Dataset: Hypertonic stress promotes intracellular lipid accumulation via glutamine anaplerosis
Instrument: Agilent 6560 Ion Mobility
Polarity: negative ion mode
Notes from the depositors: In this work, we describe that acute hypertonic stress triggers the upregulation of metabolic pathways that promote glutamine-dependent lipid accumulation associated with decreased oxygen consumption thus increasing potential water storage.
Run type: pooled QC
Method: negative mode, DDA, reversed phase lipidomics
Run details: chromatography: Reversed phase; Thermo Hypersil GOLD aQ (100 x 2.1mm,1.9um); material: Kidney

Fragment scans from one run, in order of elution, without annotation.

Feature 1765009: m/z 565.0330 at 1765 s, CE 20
107.9991 (331)
113.0008 (959)
135.0257 (366)
153.0388 (287)
163.0387 (451)
201.0284 (999)
256.9854 (827)
282.0593 (170)
285.0098 (585)
306.9757 (565)
308.9837 (415)
309.0195 (546)
320.9910 (693)
322.9808 (740)
328.9856 (566)
335.2280 (202)
340.9959 (399)
350.3318 (351)
350.9863 (419)
354.7781 (122)
357.9975 (603)
360.9927 (317)
374.9879 (580)
376.9662 (656)
379.9297 (147)
380.9760 (328)
381.0166 (163)
397.0279 (347)
401.0177 (917)
403.4873 (245)
405.0554 (129)
421.0216 (385)
423.9175 (128)
425.3648 (204)
505.9935 (119)
511.6719 (120)

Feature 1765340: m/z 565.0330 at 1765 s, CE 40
120.9900 (558)
128.1309 (141)
153.0933 (999)
190.1509 (166)
210.9979 (346)
260.9918 (111)
261.9826 (512)
268.9781 (270)
277.1411 (86)
280.9792 (748)
295.0329 (98)
301.8317 (98)
302.9953 (720)
304.9812 (640)
306.9747 (203)
308.9890 (169)
314.9877 (865)
315.2663 (117)
319.2682 (130)
320.9847 (526)
334.0061 (420)
336.9880 (514)
341.3797 (164)
342.9816 (176)
344.9998 (731)
352.9760 (378)
360.9959 (626)
378.9767 (429)
380.9758 (742)
381.3217 (109)
382.9878 (493)
407.9854 (165)
438.8927 (123)
506.8001 (102)
560.0980 (126)
562.3369 (367)

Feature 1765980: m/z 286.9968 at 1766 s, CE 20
101.0606 (193)
123.0883 (117)
126.0068 (55)
126.1317 (49)
133.0132 (48)
137.1240 (174)
139.0801 (261)
152.8250 (57)
153.8216 (59)
155.9765 (59)
168.9901 (999)
178.0710 (59)
183.0368 (86)
186.8049 (48)
187.7755 (75)
188.2284 (75)
206.9861 (275)
214.7906 (76)
216.9883 (869)
217.8536 (91)
218.9879 (848)
224.2112 (54)
227.0312 (64)
227.2670 (113)
237.1040 (114)
237.1363 (91)
245.0282 (55)
250.7208 (59)
258.1184 (59)
260.7335 (97)
260.7896 (169)
262.1445 (75)
266.9226 (59)
266.9873 (271)
268.8517 (75)
283.1927 (64)

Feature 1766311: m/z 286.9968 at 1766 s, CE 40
102.0354 (27)
104.0043 (27)
118.0388 (40)
119.8512 (44)
136.0537 (62)
140.9895 (999)
142.8811 (35)
146.1664 (49)
148.9792 (31)
156.0677 (31)
156.9942 (31)
158.9873 (997)
159.0309 (28)
161.9509 (49)
167.8168 (27)
170.0805 (40)
177.8623 (40)
183.8279 (22)
183.9835 (27)
195.2229 (31)
199.7618 (22)
223.0102 (44)
223.9456 (35)
226.1676 (53)
228.2324 (31)
232.1939 (27)
241.1588 (122)
244.8843 (27)
245.0866 (38)
251.8305 (22)
258.7276 (27)
266.0239 (22)
269.1710 (36)
269.8788 (67)

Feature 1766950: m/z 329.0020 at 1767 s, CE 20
114.9664 (999)
115.0036 (45)
115.0326 (72)
121.1412 (32)
123.9623 (36)
136.1106 (244)
138.8294 (45)
145.8681 (54)
174.8289 (36)
180.8047 (36)
183.8845 (41)
185.8984 (59)
187.1334 (934)
196.8975 (37)
197.9282 (86)
208.0372 (68)
209.0698 (48)
209.8463 (37)
211.7733 (39)
212.1862 (44)
212.2237 (37)
238.1654 (54)
240.9896 (556)
241.0617 (73)
244.9824 (859)
248.8801 (89)
249.0035 (300)
249.1269 (41)
255.8444 (36)
257.0693 (41)
280.1934 (41)
281.3002 (36)
283.8073 (32)
308.8973 (50)
315.1795 (41)
320.0188 (45)

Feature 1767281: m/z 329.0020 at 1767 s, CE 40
101.1068 (54)
110.0865 (140)
118.0048 (77)
125.0135 (62)
126.0029 (63)
126.8357 (57)
128.1279 (59)
139.0794 (186)
142.9021 (147)
145.1677 (86)
151.8286 (134)
157.9501 (65)
164.9512 (77)
165.8051 (70)
189.0115 (70)
197.9034 (109)
200.9950 (999)
204.9846 (967)
218.8914 (158)
232.8619 (62)
239.0192 (124)
240.2840 (70)
240.9908 (487)
249.2203 (161)
269.0450 (98)
274.8822 (70)
280.0479 (108)
281.3235 (108)
289.9787 (62)
296.1447 (85)
300.7756 (54)
304.0889 (170)
306.6953 (62)
307.3472 (85)
312.0457 (57)
316.0076 (134)

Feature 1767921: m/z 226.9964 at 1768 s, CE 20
111.0779 (787)
112.9502 (200)
117.8576 (26)
122.9193 (26)
123.8656 (58)
125.0411 (999)
126.8968 (26)
145.9269 (32)
149.9398 (53)
152.1917 (37)
155.8984 (37)
167.1419 (127)
170.1217 (26)
173.8194 (38)
173.9337 (69)
174.1882 (37)
186.1830 (44)
186.9094 (69)
188.1950 (26)
190.2083 (74)
197.7766 (84)
197.8059 (53)
200.2263 (68)
200.9675 (106)
202.1570 (37)
206.0162 (58)
217.0393 (58)
223.1648 (108)

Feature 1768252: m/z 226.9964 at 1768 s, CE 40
100.1268 (61)
101.1016 (34)
104.0080 (129)
104.1108 (37)
106.0711 (37)
112.8689 (74)
117.0945 (48)
120.0531 (37)
122.0767 (116)
124.8565 (499)
128.9919 (999)
142.0472 (55)
142.9442 (43)
142.9893 (31)
143.8265 (37)
148.9624 (32)
151.0359 (50)
155.1223 (55)
156.9578 (31)
158.9080 (104)
175.0497 (67)
179.1781 (74)
179.8022 (45)
183.1277 (61)
186.1450 (31)
191.1204 (37)
197.9722 (74)
209.2625 (31)
215.9657 (50)
224.9903 (37)

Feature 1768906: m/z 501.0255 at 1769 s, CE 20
149.8845 (67)
181.9426 (85)
236.9901 (999)
237.0237 (118)
242.2211 (130)
246.1909 (646)
250.9923 (268)
267.0021 (137)
275.2282 (121)
293.0002 (188)
294.9942 (393)
308.1841 (98)
315.0013 (516)
317.0025 (342)
318.9799 (78)
328.9814 (622)
334.0647 (261)
337.0076 (697)
337.0638 (80)
340.9962 (495)
342.9741 (414)
356.4191 (77)
356.9786 (153)
358.9878 (195)
371.0101 (226)
376.9856 (626)
380.9767 (288)
392.9996 (655)
398.6504 (84)
416.9648 (360)
418.4022 (69)
421.0518 (73)
440.9714 (198)
447.4128 (62)
458.6606 (59)
464.0898 (59)

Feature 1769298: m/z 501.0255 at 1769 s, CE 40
102.1197 (58)
128.9863 (74)
148.9852 (487)
202.9883 (793)
203.0187 (66)
213.8185 (136)
217.0542 (58)
218.2743 (66)
265.9869 (505)
266.0372 (56)
267.0050 (684)
268.9842 (315)
276.9909 (345)
279.1353 (140)
282.9962 (573)
283.2929 (127)
285.3499 (66)
290.9875 (999)
292.8913 (77)
292.9869 (165)
293.8279 (73)
304.9807 (234)
306.9724 (750)
309.0152 (510)
328.9756 (343)
336.2478 (60)
341.0264 (97)
352.9162 (93)
405.0553 (73)
422.4198 (719)
426.3463 (531)
456.7862 (66)
461.0163 (569)
473.0212 (113)
479.4261 (62)
486.7007 (66)

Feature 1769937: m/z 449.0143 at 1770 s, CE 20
104.9933 (355)
137.0046 (32)
142.1128 (30)
144.8537 (36)
145.1175 (95)
159.8297 (155)
163.9769 (30)
192.2371 (31)
208.2378 (33)
223.8800 (101)
224.1142 (42)
248.1814 (33)
255.9612 (41)
279.7164 (33)
280.9689 (264)
289.0171 (505)
293.8159 (30)
299.1500 (128)
303.7927 (124)
304.7744 (28)
304.9830 (999)
305.0223 (77)
325.0263 (375)
325.0639 (39)
337.3319 (28)
357.6761 (90)
369.1735 (219)
369.3867 (53)
377.1717 (98)
404.9153 (30)
406.6946 (37)
410.7710 (55)
423.2878 (50)
428.9286 (30)
442.8210 (33)
446.7291 (33)

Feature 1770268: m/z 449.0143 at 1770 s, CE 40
135.0741 (46)
175.1970 (50)
182.0053 (999)
182.0460 (65)
186.9973 (578)
208.2227 (50)
228.1225 (210)
244.9963 (334)
246.9863 (163)
248.9970 (944)
251.9886 (46)
252.9901 (944)
258.0791 (196)
264.9896 (340)
265.9806 (129)
268.7092 (50)
271.3198 (42)
284.0046 (522)
285.1502 (102)
285.1916 (342)
293.0417 (50)
302.9904 (418)
303.0228 (101)
303.1741 (46)
312.0214 (170)
319.2047 (66)
329.9850 (707)
330.0441 (46)
337.9196 (53)
346.2403 (46)
347.2243 (58)
375.9641 (62)
402.3240 (46)
403.3498 (53)
417.8050 (134)
445.5393 (47)

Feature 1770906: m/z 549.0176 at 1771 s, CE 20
100.0762 (999)
102.0564 (90)
130.9936 (550)
131.9648 (86)
182.9833 (406)
202.9886 (346)
208.8654 (185)
209.2022 (195)
215.0312 (583)
248.3046 (86)
248.9774 (260)
258.2635 (106)
287.1380 (107)
294.9911 (108)
306.9658 (403)
318.9845 (332)
325.0208 (161)
329.1323 (114)
334.0010 (262)
334.9694 (516)
335.9988 (397)
351.0051 (155)
354.9942 (580)
357.0111 (175)
364.9802 (778)
377.8540 (90)
390.9821 (514)
391.2644 (592)
403.0432 (672)
410.9794 (331)
422.9962 (272)
423.9532 (90)
427.0367 (330)
449.7363 (228)
467.0267 (691)
487.8365 (91)

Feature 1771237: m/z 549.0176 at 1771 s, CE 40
103.0009 (584)
104.9141 (52)
113.0029 (596)
181.8582 (62)
202.9747 (216)
211.1974 (347)
212.9965 (453)
214.2106 (233)
219.9946 (630)
229.0060 (59)
233.0000 (202)
249.2092 (95)
253.7749 (248)
259.9849 (235)
266.9845 (104)
280.9922 (434)
283.7046 (115)
298.8973 (72)
314.9812 (999)
318.9796 (707)
324.9767 (311)
325.0047 (164)
340.9755 (619)
342.9811 (53)
345.3223 (95)
348.9872 (417)
364.9813 (324)
364.9968 (417)
366.0262 (100)
367.0037 (163)
368.7189 (54)
377.3338 (78)
379.3355 (95)
447.7836 (59)
454.3448 (57)
482.9114 (76)

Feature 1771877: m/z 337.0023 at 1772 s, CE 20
107.8689 (150)
127.1685 (55)
145.0724 (38)
152.9971 (698)
153.0465 (40)
154.9920 (430)
165.7917 (75)
165.9753 (46)
169.2159 (70)
175.9848 (95)
178.1359 (41)
179.7833 (148)
188.1616 (45)
193.0093 (525)
208.1375 (85)
210.2192 (75)
215.9693 (50)
226.9937 (252)
228.8789 (51)
234.9829 (561)
236.9935 (999)
249.9012 (45)
250.8254 (80)
256.9829 (973)
271.1253 (45)
277.2448 (50)
294.2213 (70)
298.2845 (40)
300.1006 (45)
311.0764 (100)
314.6863 (50)
315.8737 (48)
317.1827 (99)
318.3232 (50)
321.8813 (55)
329.9717 (45)

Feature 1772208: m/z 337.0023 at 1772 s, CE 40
105.0388 (65)
116.9008 (35)
116.9915 (705)
117.9557 (40)
118.8447 (40)
130.9251 (154)
141.8315 (37)
146.8313 (45)
147.8488 (42)
152.0203 (89)
165.9215 (55)
166.2128 (45)
166.9038 (91)
175.1602 (131)
184.1721 (72)
192.0599 (71)
201.9643 (55)
206.0661 (35)
210.0529 (45)
216.2504 (81)
222.9220 (36)
229.1525 (352)
230.2643 (118)
238.9860 (59)
244.8747 (999)
249.0391 (60)
250.1211 (51)
254.9110 (35)
256.9300 (35)
259.2742 (49)
259.7127 (35)
260.7784 (35)
266.2301 (50)
266.9911 (252)
310.0043 (86)
329.7065 (40)

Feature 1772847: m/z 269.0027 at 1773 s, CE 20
101.1138 (101)
104.9818 (134)
107.9809 (43)
112.9132 (59)
113.9096 (71)
114.0205 (43)
117.9104 (50)
128.1545 (84)
133.9693 (67)
137.8807 (93)
141.8649 (67)
148.0640 (59)
157.0932 (77)
157.8885 (42)
159.1141 (118)
161.2040 (125)
161.8933 (105)
172.9950 (50)
180.9885 (999)
181.0152 (126)
201.2091 (161)
203.1271 (59)
207.0755 (75)
211.2286 (109)
221.0468 (176)
223.2492 (93)
227.0731 (84)
228.9850 (757)
230.2436 (519)
236.2377 (59)
242.2497 (59)
242.2930 (43)
244.9466 (185)
245.1371 (59)
248.9804 (803)
260.8401 (50)

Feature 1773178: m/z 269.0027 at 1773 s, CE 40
106.9933 (128)
107.8437 (110)
110.8758 (202)
117.9633 (222)
134.8292 (166)
134.9651 (183)
144.1766 (225)
147.9794 (132)
152.9948 (316)
158.8993 (225)
159.1579 (300)
160.0320 (183)
161.0672 (239)
172.8625 (147)
175.0681 (92)
175.8973 (999)
181.0386 (220)
185.9173 (92)
186.2303 (147)
189.2340 (111)
199.0635 (147)
201.1843 (92)
210.8245 (128)
213.1784 (130)
214.8365 (184)
226.8583 (128)
227.1202 (147)
231.9198 (807)
238.9233 (267)
239.8908 (220)
241.7792 (93)
249.0476 (111)
250.0277 (239)
252.7453 (332)
259.2367 (147)
262.2852 (257)

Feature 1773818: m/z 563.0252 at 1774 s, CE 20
111.0040 (732)
112.9840 (659)
141.0308 (93)
144.9983 (369)
192.9850 (160)
219.0009 (436)
226.9769 (172)
234.9798 (723)
302.0197 (103)
311.0279 (336)
319.9824 (337)
328.9968 (231)
339.0262 (988)
349.0095 (395)
354.9921 (507)
366.9918 (194)
370.9921 (292)
380.9727 (954)
391.0014 (122)
399.0228 (148)
402.9768 (261)
409.0253 (356)
419.0244 (999)
427.0097 (228)
432.9898 (691)
438.9788 (420)
445.2167 (117)
445.5320 (119)
447.3464 (307)
457.0099 (396)
457.1876 (535)
458.9970 (460)
468.6547 (178)
475.7634 (137)
492.3473 (186)
543.0363 (616)

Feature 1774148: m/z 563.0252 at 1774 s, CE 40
112.9839 (631)
119.9659 (131)
148.8774 (143)
187.0010 (290)
209.0172 (310)
212.9916 (679)
230.9889 (999)
233.0000 (304)
247.0018 (457)
261.0016 (382)
264.9861 (763)
273.0103 (258)
281.9938 (491)
290.9900 (353)
291.0085 (636)
292.9828 (601)
293.0042 (922)
295.9744 (246)
314.9871 (372)
318.9918 (331)
327.9770 (632)
330.9781 (99)
338.1708 (99)
339.0103 (505)
342.0037 (312)
352.2461 (221)
354.9579 (109)
358.9914 (608)
362.3046 (117)
373.2993 (119)
373.9734 (314)
377.9920 (553)
378.9956 (338)
399.0118 (240)
488.6621 (115)
546.9255 (677)

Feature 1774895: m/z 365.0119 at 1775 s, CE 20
144.0932 (41)
150.9411 (77)
152.0030 (45)
163.0546 (53)
163.9933 (63)
178.2056 (49)
182.0926 (37)
196.9999 (471)
202.8632 (35)
202.8893 (118)
210.9963 (219)
211.0720 (53)
217.0798 (37)
236.9896 (398)
238.0205 (97)
247.9485 (45)
249.0281 (97)
253.0881 (37)
256.9803 (999)
260.9708 (460)
260.9951 (716)
261.1603 (212)
261.2901 (159)
264.9896 (581)
268.2876 (57)
277.0075 (89)
278.9842 (224)
281.9012 (61)
284.9782 (462)
297.1888 (58)
303.1945 (360)
305.8192 (41)
307.1217 (45)
312.0276 (49)
316.0879 (53)
355.7892 (65)

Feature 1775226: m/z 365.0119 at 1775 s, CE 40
100.0921 (46)
106.1355 (46)
117.0176 (999)
137.0857 (41)
146.9869 (191)
149.0259 (72)
164.1446 (36)
175.8645 (131)
176.1508 (58)
177.2234 (41)
202.1323 (46)
209.1016 (93)
210.9154 (67)
214.9912 (535)
215.2465 (42)
223.1971 (62)
229.8424 (72)
238.9894 (621)
239.0300 (58)
245.7471 (41)
250.0936 (74)
258.9991 (711)
286.0986 (114)
286.7611 (94)
296.3003 (67)
298.9093 (51)
303.0285 (54)
303.9131 (41)
304.1677 (36)
317.8954 (52)
321.8105 (61)
329.1192 (59)
330.2370 (62)
347.2371 (41)
354.3395 (46)
361.0747 (41)

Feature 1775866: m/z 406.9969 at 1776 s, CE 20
121.8463 (91)
128.9930 (414)
167.7980 (72)
171.2162 (85)
183.1770 (254)
187.0159 (677)
190.9915 (641)
195.0092 (91)
200.8591 (132)
219.1487 (81)
220.9848 (78)
226.0997 (106)
230.9824 (665)
233.0015 (727)
250.7318 (78)
256.9411 (124)
260.9362 (445)
263.0351 (633)
264.7063 (78)
265.1194 (91)
275.1301 (85)
291.1166 (78)
298.9991 (999)
304.0161 (91)
319.2299 (158)
324.3686 (111)
330.3760 (85)
335.2471 (165)
343.0841 (105)
350.3410 (85)
357.0823 (189)
373.1111 (78)
380.1417 (85)
384.3901 (203)
394.1313 (97)
399.8383 (111)

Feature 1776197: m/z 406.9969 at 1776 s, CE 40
120.0873 (40)
124.9008 (40)
131.1237 (40)
134.8485 (187)
134.8641 (44)
144.1223 (71)
178.9489 (40)
183.0145 (337)
201.0124 (714)
204.0348 (105)
204.9596 (57)
205.1090 (71)
206.1959 (132)
230.9827 (163)
231.0035 (44)
249.0173 (128)
252.9837 (541)
254.9785 (669)
258.9774 (273)
266.9809 (474)
268.2914 (44)
272.1465 (279)
277.1349 (75)
278.0184 (368)
283.1698 (232)
295.0695 (513)
298.9943 (904)
299.8244 (84)
321.2220 (67)
322.0132 (999)
322.3680 (44)
326.3629 (58)
339.3784 (44)
346.2986 (48)
366.3792 (57)
405.2022 (84)

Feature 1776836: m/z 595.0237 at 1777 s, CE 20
144.9922 (429)
162.2077 (187)
165.0177 (534)
171.1030 (145)
181.0014 (231)
218.9860 (586)
223.2179 (133)
255.0068 (657)
264.9908 (891)
272.9893 (451)
273.0707 (555)
310.9361 (963)
310.9885 (739)
315.7211 (141)
318.9763 (768)
325.0105 (682)
341.0012 (221)
353.0145 (377)
360.0053 (163)
362.9826 (320)
371.0139 (462)
378.9845 (501)
382.9844 (488)
391.0131 (811)
392.9904 (957)
402.9770 (194)
411.9288 (442)
430.9970 (999)
450.9807 (761)
451.0271 (268)
452.9976 (279)
471.0123 (167)
498.2561 (127)
515.0053 (274)
536.9805 (322)
576.9979 (419)

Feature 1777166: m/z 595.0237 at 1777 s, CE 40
130.9771 (603)
135.0020 (288)
152.9960 (386)
158.9470 (59)
195.0006 (246)
200.9182 (59)
233.0164 (290)
238.0073 (603)
240.9900 (585)
255.9223 (82)
266.1812 (48)
272.9962 (339)
274.9959 (479)
280.9838 (307)
291.0051 (106)
296.2225 (194)
296.9963 (669)
311.0092 (166)
312.9865 (245)
315.1657 (269)
343.3739 (130)
348.9969 (325)
350.9795 (311)
361.9832 (196)
364.9771 (999)
372.0107 (192)
384.9948 (349)
388.2180 (115)
390.9938 (470)
420.9984 (214)
422.4584 (51)
442.0312 (46)
451.2450 (69)
459.9768 (465)
536.5596 (73)
584.8488 (76)

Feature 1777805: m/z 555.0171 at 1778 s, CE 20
112.9828 (232)
153.0887 (524)
165.7962 (125)
166.9912 (300)
250.9907 (227)
252.1818 (85)
254.1068 (87)
260.9931 (625)
282.9768 (454)
300.1729 (116)
301.1079 (85)
307.0151 (248)
313.0172 (167)
323.0061 (959)
325.0240 (130)
325.9313 (603)
329.2458 (87)
350.9819 (609)
358.9542 (359)
360.9824 (122)
363.0203 (517)
371.0189 (111)
373.0038 (85)
380.9990 (734)
389.0199 (304)
390.9750 (999)
400.9768 (179)
410.9923 (611)
450.9962 (142)
468.5295 (83)
470.1235 (265)
499.8133 (650)
514.9676 (266)
516.7257 (108)
517.7615 (94)
537.9619 (91)

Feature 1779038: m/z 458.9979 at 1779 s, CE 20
101.0223 (641)
114.0280 (93)
142.1465 (62)
154.8583 (105)
173.0119 (999)
191.1108 (67)
198.9923 (496)
208.9786 (617)
231.9397 (64)
239.2042 (764)
256.0125 (181)
256.9973 (422)
267.0035 (691)
272.9992 (721)
273.0465 (91)
274.9958 (710)
281.2769 (60)
284.9980 (390)
293.8287 (200)
295.7798 (60)
303.9865 (599)
308.3414 (68)
310.9983 (142)
311.0350 (200)
320.9910 (445)
322.9928 (422)
336.0191 (59)
353.0056 (161)
354.9816 (187)
358.7332 (64)
359.8404 (117)
380.7725 (56)
398.9894 (199)
417.0947 (60)
418.6653 (56)
455.8876 (75)

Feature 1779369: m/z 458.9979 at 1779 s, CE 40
114.8947 (230)
173.0008 (849)
184.1392 (52)
184.2241 (46)
192.9898 (610)
198.1190 (50)
213.9660 (56)
227.1569 (93)
234.9996 (298)
237.9207 (62)
246.9968 (190)
260.7784 (49)
263.2489 (128)
264.9779 (66)
271.0014 (999)
278.2472 (63)
287.0125 (333)
288.9851 (836)
294.1259 (173)
297.8643 (52)
301.8215 (107)
306.9849 (263)
309.9807 (478)
346.2213 (233)
350.9865 (283)
355.0682 (121)
358.9967 (112)
370.3294 (46)
387.2583 (120)
390.1647 (62)
399.2685 (266)
408.4281 (838)
408.5026 (50)
414.8539 (56)
420.2461 (46)
450.1232 (49)

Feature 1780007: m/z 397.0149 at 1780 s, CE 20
112.9838 (145)
126.8590 (125)
130.9884 (501)
135.0058 (474)
166.1724 (92)
191.1252 (71)
194.2364 (90)
195.2224 (232)
198.0847 (67)
207.2656 (96)
228.9872 (547)
236.2197 (58)
239.2665 (159)
243.1234 (331)
246.8930 (71)
249.2696 (63)
250.1376 (50)
257.2756 (139)
260.9693 (68)
270.9078 (58)
272.9930 (372)
273.1786 (50)
296.9757 (999)
297.0428 (71)
312.0338 (50)
316.9794 (314)
317.0000 (669)
331.1031 (111)
336.9874 (609)
339.3336 (96)
352.2197 (208)
356.9965 (690)
357.0363 (93)
358.9967 (50)
377.0029 (50)
378.0703 (54)

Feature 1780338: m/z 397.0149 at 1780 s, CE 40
104.9970 (999)
110.8428 (52)
110.9858 (363)
115.0922 (62)
116.1277 (57)
116.9942 (642)
128.1427 (52)
177.0916 (562)
179.1588 (209)
200.8053 (589)
207.8276 (91)
208.8805 (68)
214.1440 (99)
216.9874 (575)
220.7567 (77)
223.2231 (62)
245.9161 (57)
248.9958 (699)
253.8022 (184)
270.9021 (48)
272.8802 (815)
284.9565 (64)
287.2912 (73)
297.0010 (379)
327.4060 (54)
329.2385 (83)
331.7164 (69)
332.3950 (62)
336.7702 (52)
346.1886 (57)
347.1272 (52)
356.3206 (62)
358.2395 (52)
366.6717 (76)
386.9163 (213)
392.2552 (62)

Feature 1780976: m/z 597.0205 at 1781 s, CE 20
100.9615 (369)
112.9846 (999)
160.0003 (504)
208.9817 (680)
212.9938 (537)
216.9919 (184)
283.1898 (428)
306.9760 (379)
314.9799 (451)
316.9990 (313)
325.0430 (391)
326.0062 (659)
344.9919 (662)
346.9917 (444)
354.9691 (309)
362.9809 (198)
366.9995 (218)
373.0107 (420)
375.1559 (342)
384.9871 (268)
388.9843 (390)
405.9889 (611)
410.9822 (426)
412.9826 (596)
414.0149 (410)
422.0158 (530)
422.9648 (326)
428.9701 (225)
430.9825 (272)
433.0150 (201)
471.0287 (183)
535.6207 (535)
537.0512 (263)
556.9977 (305)
578.9707 (219)
597.0185 (624)

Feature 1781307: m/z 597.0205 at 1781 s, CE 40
142.9855 (271)
170.9843 (213)
189.7955 (178)
210.0131 (293)
218.9841 (659)
243.0567 (176)
264.9941 (207)
276.9902 (169)
289.0157 (284)
296.9937 (440)
299.9865 (628)
300.9577 (843)
300.9867 (682)
301.0724 (284)
302.0341 (478)
315.9272 (156)
320.9978 (138)
322.9947 (335)
325.1142 (358)
326.9866 (349)
334.2550 (187)
334.9975 (303)
346.9840 (227)
349.9770 (376)
351.0113 (186)
352.9809 (179)
353.0062 (999)
354.0013 (316)
366.9710 (865)
370.9772 (436)
372.9757 (214)
374.9937 (331)
381.9879 (348)
383.9745 (176)
395.0065 (430)
412.9870 (763)

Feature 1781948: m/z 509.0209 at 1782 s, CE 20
136.0993 (86)
170.9846 (677)
191.8711 (88)
213.1496 (842)
215.8262 (753)
224.1331 (125)
247.7939 (177)
251.2336 (682)
255.1720 (143)
258.2301 (81)
268.9836 (715)
277.0983 (516)
284.9951 (790)
294.9998 (418)
301.0017 (588)
301.0287 (397)
302.9872 (507)
322.9904 (669)
324.9910 (628)
328.9827 (685)
337.9846 (566)
342.9816 (529)
345.0010 (624)
362.9921 (170)
364.0450 (72)
364.9970 (713)
377.9975 (463)
385.4474 (106)
393.9313 (86)
403.0002 (228)
404.9733 (311)
405.0355 (473)
407.1350 (73)
415.8388 (77)
446.0182 (490)
469.0273 (999)

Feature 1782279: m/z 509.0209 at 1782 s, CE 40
124.0785 (63)
161.1731 (71)
173.9200 (73)
187.0870 (507)
212.9916 (999)
213.0211 (81)
232.9985 (362)
259.0015 (198)
270.9812 (410)
274.9891 (411)
276.9844 (178)
278.2066 (95)
291.9953 (561)
292.8990 (239)
300.9940 (441)
314.3164 (68)
314.9768 (258)
317.0063 (161)
323.9304 (95)
334.0133 (71)
334.7454 (131)
340.9815 (119)
345.9557 (80)
347.3539 (79)
368.4184 (142)
373.8307 (67)
377.2798 (67)
389.1696 (108)
390.9903 (661)
394.0336 (64)
401.0001 (84)
409.1168 (142)
416.1154 (65)
437.7000 (63)
490.1198 (71)
491.6990 (75)

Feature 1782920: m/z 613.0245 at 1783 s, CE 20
174.9979 (770)
178.9910 (307)
179.1032 (344)
192.9899 (441)
230.9989 (366)
271.0222 (352)
273.0174 (759)
291.0091 (614)
316.9794 (311)
320.9665 (522)
326.9838 (224)
336.9958 (438)
355.0760 (361)
369.0301 (828)
374.9885 (270)
381.0143 (400)
383.0126 (540)
384.9776 (635)
389.0072 (487)
390.9763 (594)
391.0074 (609)
402.9786 (431)
408.9978 (452)
409.9964 (999)
468.9886 (214)
469.5433 (242)
481.9876 (439)
489.0213 (337)
507.0195 (464)
513.0024 (260)
573.0072 (379)
573.0453 (584)
575.0652 (304)
583.2744 (545)
593.0245 (285)
613.0195 (639)

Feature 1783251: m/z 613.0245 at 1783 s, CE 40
112.9844 (672)
113.0056 (86)
118.9931 (515)
149.0046 (360)
151.1812 (62)
152.9926 (141)
178.9724 (257)
204.9795 (81)
232.9816 (276)
251.0091 (197)
259.0014 (685)
270.9935 (542)
277.0309 (567)
296.9837 (111)
315.0016 (999)
316.9999 (370)
328.9869 (542)
331.9772 (221)
341.7137 (91)
348.9936 (300)
361.0094 (696)
364.9763 (161)
366.9921 (70)
372.0024 (114)
380.9969 (359)
384.9862 (433)
385.6936 (79)
388.9789 (799)
428.9719 (129)
429.7283 (94)
445.8087 (185)
450.9644 (137)
528.8643 (75)
565.0422 (67)
587.6802 (59)
601.7600 (59)

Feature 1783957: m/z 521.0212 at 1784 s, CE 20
138.0701 (248)
166.9893 (518)
190.9939 (868)
195.1331 (890)
203.9157 (226)
208.9710 (418)
215.9030 (157)
242.9892 (473)
248.9952 (406)
268.2250 (123)
291.0244 (725)
303.0092 (999)
305.0066 (669)
325.0152 (414)
328.9870 (425)
354.1360 (129)
354.9963 (357)
356.9974 (897)
363.0594 (144)
365.0362 (226)
376.9790 (733)
377.0233 (897)
377.1042 (144)
380.0540 (168)
391.7596 (116)
392.9937 (938)
414.0753 (125)
416.9721 (503)
434.9966 (432)
437.3582 (153)
444.8793 (178)
450.4198 (132)
492.9662 (811)
493.0104 (146)
504.2987 (168)
510.9726 (119)

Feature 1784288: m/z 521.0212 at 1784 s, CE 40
109.0101 (999)
141.1577 (89)
141.8194 (848)
159.0308 (370)
211.1629 (72)
213.8795 (62)
218.9848 (457)
235.0117 (420)
241.8873 (58)
270.9953 (633)
276.1778 (62)
276.9803 (885)
277.0133 (72)
290.9810 (267)
292.9882 (63)
293.0175 (729)
296.9853 (183)
318.1372 (135)
328.9816 (480)
338.2009 (68)
340.9816 (333)
355.6652 (136)
356.9773 (398)
360.9784 (555)
376.9843 (858)
377.0309 (62)
401.0002 (753)
405.3842 (73)
420.9854 (878)
422.3838 (373)
423.8530 (72)
468.3311 (172)
473.4008 (62)
502.7072 (67)
506.8236 (59)
507.2166 (436)

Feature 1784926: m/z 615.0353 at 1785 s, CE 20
112.9850 (866)
128.9977 (421)
167.0739 (423)
176.9966 (435)
199.0205 (203)
200.9947 (153)
216.0002 (578)
231.1365 (552)
236.9797 (167)
292.9788 (515)
294.9927 (370)
305.0037 (634)
344.9743 (332)
345.0031 (469)
354.9980 (302)
361.0159 (686)
363.0223 (434)
383.3197 (819)
390.9978 (579)
402.9708 (227)
403.0347 (274)
403.4623 (145)
404.9916 (669)
406.9962 (236)
430.9736 (203)
431.4874 (175)
433.0580 (466)
449.0543 (211)
451.0093 (259)
453.4418 (131)
476.9773 (841)
555.0292 (148)
576.8182 (926)
576.9896 (528)
596.9847 (263)
615.0408 (999)
